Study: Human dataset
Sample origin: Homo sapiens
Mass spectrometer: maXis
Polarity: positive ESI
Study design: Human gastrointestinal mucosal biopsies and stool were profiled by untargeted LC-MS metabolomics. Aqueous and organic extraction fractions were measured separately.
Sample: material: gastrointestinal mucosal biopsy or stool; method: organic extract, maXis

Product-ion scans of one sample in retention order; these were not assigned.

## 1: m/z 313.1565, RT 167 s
strong (>30%): 205.0360
medium (5-30%): 181.0814 204.0262 284.9943 126.0894 139.0021 177.0883 225.1881 311.1786 267.1584 163.0645 244.1595 225.0419 86.9557 133.0597 237.0226 178.0525 109.0621

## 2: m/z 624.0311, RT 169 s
strong (>30%): 622.0281
medium (5-30%): 540.0043
weak (<5%): 477.9877 558.0139

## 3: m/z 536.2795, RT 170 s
strong (>30%): 251.1212 120.0796 206.0993 129.1019 248.1578 446.2598 233.1605 104.0524 282.1449
medium (5-30%): 252.1228 171.1130 230.1482 207.1042 147.1129 155.0815 105.0692 279.1215 130.0639

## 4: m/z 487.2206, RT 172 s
strong (>30%): 212.1100 229.1554 156.0471
medium (5-30%): 193.0567 206.0946 249.1061 245.0866 312.1490 266.1143 263.1400 139.0067 150.0619 162.8489 181.0812 189.1208 136.0602 217.1044 301.1383

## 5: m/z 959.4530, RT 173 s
strong (>30%): 408.1948 295.1111 318.1674 267.1180 624.2845 959.4579 465.2308 642.2957 199.1057 477.2155 643.3024
medium (5-30%): 511.2022 282.1447 495.2281 409.1976 358.1688 432.2279 625.2800

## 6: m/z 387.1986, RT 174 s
strong (>30%): 255.1193 183.0618
medium (5-30%): 205.0858 281.0808 237.1207 143.0863 253.1036 206.0925 137.0644 179.1070 131.0906 139.1009 348.1727 256.1255 136.0791 195.1459 311.1771 185.0973

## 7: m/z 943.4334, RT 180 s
strong (>30%): 318.1577 279.1092
medium (5-30%): 251.1156 461.2097 319.1593 608.2753 465.2213 348.1277 330.1732 495.1916 199.1021 479.2166 626.2859 943.4283 221.1069 300.1481 392.1902 171.1087

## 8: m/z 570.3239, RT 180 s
strong (>30%): 184.0686 104.1038
medium (5-30%): 185.0736 552.3181 412.1983 177.1095 570.3177 102.0621 175.1140 109.0641 175.0666 534.3044 193.0786 223.0816 201.1138 258.0999 155.1014 400.1451

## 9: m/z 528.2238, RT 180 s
strong (>30%): 145.0569
medium (5-30%): 274.0945 199.0678 237.1244 253.1193 99.0531 184.0683 256.0808 153.0624 254.1212 255.1146 152.0606 129.0986 299.1348 127.0464 130.0488 192.0911 355.1271

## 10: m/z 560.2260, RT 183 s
strong (>30%): 209.1524 367.1678 311.1085 282.1488 208.0795 395.1645 254.0818 177.0322 227.1719 542.2130 439.1907 238.0833 269.0951 368.1697 130.0485 145.0624 211.1150 236.0705

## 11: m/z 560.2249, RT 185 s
strong (>30%): 177.0315 179.0480 367.1660 162.0221 254.0830 209.1517 395.1591 208.0784 282.1521 339.0984 211.1130 233.0586 238.0880 145.0605 236.0743 149.0969 351.1736 116.0146

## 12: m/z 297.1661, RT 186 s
strong (>30%): 238.0013 207.9896
medium (5-30%): 179.9952 209.9872 198.0085 239.9976 114.0891 262.1034 209.0444 234.0701 226.0010 256.0127 239.0027 295.1522 133.0637 134.0827 152.0000 247.0766

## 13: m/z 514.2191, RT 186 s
strong (>30%): 264.1401 151.1481 207.1376 282.1523 179.1423 292.1334 137.0946 385.1796 254.0860 209.1525 293.1408 211.1166 439.1902 236.0733 514.2173 137.1287
medium (5-30%): 183.1201 284.1530

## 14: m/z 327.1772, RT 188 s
strong (>30%): 327.1779
medium (5-30%): 182.1185 125.0962 163.0383 135.0517 120.0851 211.0640 135.0997 263.1096 98.9776 149.1007 145.1022 177.0950 201.0805 182.0401 124.0867 269.0773 149.0556

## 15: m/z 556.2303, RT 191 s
strong (>30%): 145.0600 249.0937 177.0318
medium (5-30%): 250.0968 377.1547 292.1349 554.2418 216.1145 274.1010 276.1414 231.0423 130.0501 395.1617 449.1724 219.1380 217.1224 251.1060 175.0746

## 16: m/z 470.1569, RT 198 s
strong (>30%): 268.0263 222.0216 278.0839
medium (5-30%): 294.1324 324.0879 294.0410 238.0699 269.0296 350.1036 177.0336 322.1132 239.0743 223.0265 130.0489 470.1545 326.1100 131.0449 194.0278

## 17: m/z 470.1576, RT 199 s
strong (>30%): 268.0273 222.0217 238.0704
medium (5-30%): 177.0327 278.0831 294.0417 324.0897 269.0296 349.1206 294.1349 322.1068 350.1022 270.0404 395.1235 279.0857 179.0498 290.1601 367.1289

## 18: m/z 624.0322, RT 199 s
strong (>30%): 622.0284
medium (5-30%): 540.0046 477.9878
weak (<5%): 558.0157

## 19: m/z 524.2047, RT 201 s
strong (>30%): 249.0924 236.0741 145.0585 218.0616 238.0856 233.1393 246.1478 377.1510 292.1349 192.0490
medium (5-30%): 274.1266 237.0797 197.0477 258.1490 220.0777 218.1212 209.0543 250.0999

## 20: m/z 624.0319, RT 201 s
strong (>30%): 622.0283
medium (5-30%): 540.0045
weak (<5%): 477.9885

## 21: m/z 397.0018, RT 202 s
strong (>30%): 204.0323 220.0266
medium (5-30%): 206.0285 169.0635 205.0359 222.0224 267.9932 211.1296 221.0315 265.1399 141.0437 168.0541 106.0283 161.0933 395.2411 145.0160 269.9894 191.0255

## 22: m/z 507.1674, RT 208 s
strong (>30%): 225.0440 133.0643 189.0213 207.0322 243.0520 375.1073 271.0854 357.1004
medium (5-30%): 140.0656 339.0861 333.2287 375.1514 184.0743 226.0451 105.0695 289.0927 282.0709 208.1228

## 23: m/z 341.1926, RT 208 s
strong (>30%): 341.1923
medium (5-30%): 207.0333 151.0758 105.0713 133.0611 299.0816 189.0230 316.1206 183.1009 253.0988 119.0873 95.0890 210.0744 123.0423 249.8816 243.0501 145.0398 155.9901

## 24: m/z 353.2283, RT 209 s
strong (>30%): 353.2307
medium (5-30%): 235.1284 211.0603 189.1235 279.1592 351.1772 109.1020 105.0725 181.0704 112.0891 203.0441 215.0634 351.2158 157.1043 194.1951 243.0694 161.1321 252.0986

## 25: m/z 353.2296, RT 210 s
strong (>30%): 353.2290
medium (5-30%): 114.0885 163.1101 300.0862 351.2177 151.1132 254.0433 351.1789 247.0877 203.1099 139.0808 229.0740 181.1691 103.0549 333.1756 93.0722 131.0935 117.0785

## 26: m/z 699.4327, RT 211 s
strong (>30%): 369.1949 387.2027 370.1979
medium (5-30%): 388.2100 353.2268 371.1990 385.1772 269.1044 699.4282 333.1690 251.0965 389.2090 239.1219 351.1856
weak (<5%): 215.0182 295.1483 355.2393 229.1462

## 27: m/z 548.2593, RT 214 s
strong (>30%): 184.0721
medium (5-30%): 136.0602 291.1468 309.1617 293.1370 389.2266 139.0254 173.0200 185.0859 217.1289 281.1299 315.1883 494.0127 98.9867 180.1046 104.1110 534.3147 349.1923

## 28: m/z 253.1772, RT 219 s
strong (>30%): 253.1758
medium (5-30%): 213.0524 153.0200 115.9627 189.0524 105.0734 201.9042 242.9857 114.9503 129.0578 213.1104 147.0432 174.0648 182.0159 159.0110 152.0309 167.0792 121.0650

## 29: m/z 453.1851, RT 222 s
strong (>30%): 453.1869
medium (5-30%): 321.1707 303.1277 123.0613 298.9924 145.0998 140.0869 199.0589 279.1602 355.2506 275.1530 393.1949 166.0608 199.0056 244.1398 252.0570 349.1534 137.0963

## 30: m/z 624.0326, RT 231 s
strong (>30%): 622.0288
medium (5-30%): 540.0043
weak (<5%): 477.9878

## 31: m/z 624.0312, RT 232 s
strong (>30%): 622.0284
medium (5-30%): 540.0040 477.9874 558.0151

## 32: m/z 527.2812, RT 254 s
strong (>30%): 527.2806 488.2671
medium (5-30%): 489.2638 353.2718 207.0334 470.2505 221.0441 389.2299 455.2259 506.2800 358.1717 168.0674 371.6930 241.1095 159.0914 448.5174
weak (<5%): 300.1905 305.1628

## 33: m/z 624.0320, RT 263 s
strong (>30%): 622.0288
medium (5-30%): 540.0052 477.9887
weak (<5%): 558.0150

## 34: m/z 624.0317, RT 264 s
strong (>30%): 622.0286
medium (5-30%): 540.0052 477.9876
weak (<5%): 558.0155

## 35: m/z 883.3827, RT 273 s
strong (>30%): 453.1866 454.1893
medium (5-30%): 455.1909 184.0741 133.0656 467.2615 265.1434 274.9688 427.1614 487.6525 502.4414 408.1552 454.2376 490.2369 261.1553 283.0277 466.7418 105.0686

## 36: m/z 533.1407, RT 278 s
strong (>30%): 184.0721
medium (5-30%): 104.1057 265.1053 141.0761 440.1665 125.0015 415.2238 237.0120 249.0109 258.1069 414.9616
weak (<5%): 167.1024 330.1121 95.0871 101.9762 315.0967 518.3227 269.0316

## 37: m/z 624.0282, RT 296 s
strong (>30%): 622.0249
medium (5-30%): 540.0020 477.9854

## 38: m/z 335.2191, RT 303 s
strong (>30%): 335.2207
medium (5-30%): 153.0573 221.1504 119.0844 333.2025 105.0671 171.1168 121.0688 291.0955 235.1308 189.1292 123.0813 297.1737 180.1544 190.0954 141.0933 180.1170 313.2027

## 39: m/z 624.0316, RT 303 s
strong (>30%): 622.0286
medium (5-30%): 540.0052
weak (<5%): 477.9887 558.0157

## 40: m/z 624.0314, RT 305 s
strong (>30%): 622.0286
medium (5-30%): 540.0049
weak (<5%): 477.9887

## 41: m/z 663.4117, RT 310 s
strong (>30%): 351.1834 335.2183 369.1937 251.0950 211.0636 269.1059 663.4112 184.0697 229.0728 285.1003
medium (5-30%): 370.1972 387.2068 243.0882 268.0935 247.0852 255.0964 602.0274 287.1138

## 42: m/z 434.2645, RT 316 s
strong (>30%): 124.9962 184.0738 135.0778 119.0858 136.0836 107.0850 303.1173 280.2962 97.0843 353.2682 247.0895 142.9838 278.9016 144.0840 339.2295 200.0502 240.9977 163.1434

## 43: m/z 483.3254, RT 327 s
strong (>30%): 184.0731
medium (5-30%): 104.1067 124.9994 185.0755 299.2571
weak (<5%): 483.3243

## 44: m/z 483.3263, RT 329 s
strong (>30%): 184.0733
medium (5-30%): 104.1065 124.9995 185.0761 299.2574
weak (<5%): 483.3241 166.0633

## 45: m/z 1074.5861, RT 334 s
strong (>30%): 361.2728
medium (5-30%): 362.2751 502.2917 503.2934 330.2766 203.1779

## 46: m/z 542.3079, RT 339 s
strong (>30%): 483.2356 104.1037 146.9771 484.2377
medium (5-30%): 542.3071 184.0691 337.2656 485.2423 338.2706

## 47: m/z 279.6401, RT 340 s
strong (>30%): 162.9424 136.9279 184.0690 118.9166 104.1036 112.9881 180.9541 166.0566 124.9961 154.9371 149.0169
medium (5-30%): 192.9556 181.0225 185.0753 210.9615 252.2612 107.0475 139.0289

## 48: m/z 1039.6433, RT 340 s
strong (>30%): 520.3260
medium (5-30%): 184.0687 521.3287 104.1038 1039.6428 522.3303
weak (<5%): 502.3137

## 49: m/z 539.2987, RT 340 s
strong (>30%): 483.2343 104.1041
medium (5-30%): 337.2657 146.9786 484.2384 184.0682
weak (<5%): 502.3150

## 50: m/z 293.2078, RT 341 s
strong (>30%): 293.2073
medium (5-30%): 121.0628 237.1433 136.9278 165.1238 151.1100 275.1955 108.0544
weak (<5%): 210.9637 212.9576 147.1150 246.9469 164.1189 123.0822 131.0809 109.1009 177.1240 93.0675

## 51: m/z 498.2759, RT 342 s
strong (>30%): 313.2702
medium (5-30%): 314.2739 155.0082 326.2637 173.0189 98.9829 184.0707 239.2336
weak (<5%): 393.2342

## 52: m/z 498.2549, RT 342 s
strong (>30%): 313.2564
medium (5-30%): 184.0631 314.2592 155.0013 326.2495 173.0108 98.9784 239.2235
weak (<5%): 393.2172

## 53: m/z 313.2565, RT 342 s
strong (>30%): 293.1950 294.1981
medium (5-30%): 121.0589 237.1346 295.2028
weak (<5%): 164.1108 177.1198 107.0445 165.1185 108.0514

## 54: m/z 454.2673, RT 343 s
strong (>30%): 313.2555
medium (5-30%): 314.2594 311.2408 282.2619 257.2337

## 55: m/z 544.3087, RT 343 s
strong (>30%): 184.0632
medium (5-30%): 104.1006 544.3080 124.9924 185.0658
weak (<5%): 526.2987

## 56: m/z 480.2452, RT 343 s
strong (>30%): 337.2538 339.2659 338.2594
medium (5-30%): 306.2599 177.0235 155.0019 307.2560 184.0603 265.2366 340.2739 308.2785 263.2203 123.1111 197.9979 142.0184 104.1008 114.0912 221.2123

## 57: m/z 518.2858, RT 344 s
strong (>30%): 184.0609 313.2524
medium (5-30%): 146.9713 459.2178 104.0992 124.9922 518.2866 185.0625
weak (<5%): 337.2513 502.2924 314.2530 460.2197

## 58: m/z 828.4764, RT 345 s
strong (>30%): 518.2851 459.2169
medium (5-30%): 519.2882 146.9715 313.2523 460.2196

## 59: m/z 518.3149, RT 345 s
strong (>30%): 184.0711
medium (5-30%): 104.1050 313.2697 146.9796 459.2394 124.9981 185.0746 502.3213
weak (<5%): 460.2442 518.3162

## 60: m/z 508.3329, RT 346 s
strong (>30%): 184.0706
medium (5-30%): 104.1048 337.2702 508.3317 124.9986 185.0741 490.3218 325.2698
weak (<5%): 258.1065

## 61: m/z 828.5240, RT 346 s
strong (>30%): 518.3135 459.2418 184.0704 146.9801 519.3184
medium (5-30%): 313.2682 437.1809 387.2874 460.2470 314.2730 372.2064 580.1956 796.4659 104.1078 240.1318 218.1461 439.2115 498.3803

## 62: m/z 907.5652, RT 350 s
strong (>30%): 313.2700 454.2879
medium (5-30%): 436.2768 455.2904 314.2726 393.2344 282.2749 437.2787
weak (<5%): 216.0607

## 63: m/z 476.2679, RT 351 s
strong (>30%): 433.2261 313.2693
medium (5-30%): 434.2298 415.2161 194.9994 314.2713 449.1915 120.9635 353.2621 337.2696 431.1826 136.9300 290.9299 308.9395 435.2367 192.9544
weak (<5%): 476.2677 210.9645

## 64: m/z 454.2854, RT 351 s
strong (>30%): 313.2672
medium (5-30%): 314.2688 282.2717 155.0058
weak (<5%): 283.2747 239.2300

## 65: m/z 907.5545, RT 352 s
strong (>30%): 313.2661 454.2816
medium (5-30%): 436.2703 455.2839 314.2685 393.2290 282.2714
weak (<5%): 216.0567 437.2726

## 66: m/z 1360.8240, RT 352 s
strong (>30%): 454.2804
medium (5-30%): 313.2651 455.2829 436.2696 314.2674
weak (<5%): 437.2723

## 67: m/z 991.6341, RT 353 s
strong (>30%): 496.3233 497.3247
medium (5-30%): 184.0673 991.6351 104.1031 478.3107
weak (<5%): 498.3258

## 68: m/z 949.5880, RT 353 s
strong (>30%): 496.3221
medium (5-30%): 497.3238 184.0667 104.1027
weak (<5%): 478.3101

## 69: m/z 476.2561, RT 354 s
strong (>30%): 433.2153 313.2619
medium (5-30%): 434.2183 314.2648 415.2146 337.2610 176.9792 184.0641 194.9941 98.8613 291.0443 415.2668 171.0898 465.7118 257.2411 476.2560 337.0049 120.9607

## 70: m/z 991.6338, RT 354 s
strong (>30%): 496.3228 497.3239 184.0672 104.1033 991.6304
medium (5-30%): 478.3093 498.3246 497.0543 479.3118 599.4124 510.3329 185.0688

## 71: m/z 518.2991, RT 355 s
strong (>30%): 459.2285
medium (5-30%): 104.1024 146.9754 313.2601 460.2316 518.2985

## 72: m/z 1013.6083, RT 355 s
strong (>30%): 518.2987 104.1022 459.2281
medium (5-30%): 519.3018 1013.6089 460.2296 496.3189 1011.1073 520.3088 510.3329
weak (<5%): 515.2903 515.7917

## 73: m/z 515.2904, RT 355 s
strong (>30%): 459.2287 104.1022
medium (5-30%): 313.2589 146.9751 460.2313 478.3072
weak (<5%): 184.0650 162.9402

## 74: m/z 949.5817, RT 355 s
strong (>30%): 496.3174
medium (5-30%): 497.3205 184.0653 104.1020 478.3076 498.3218
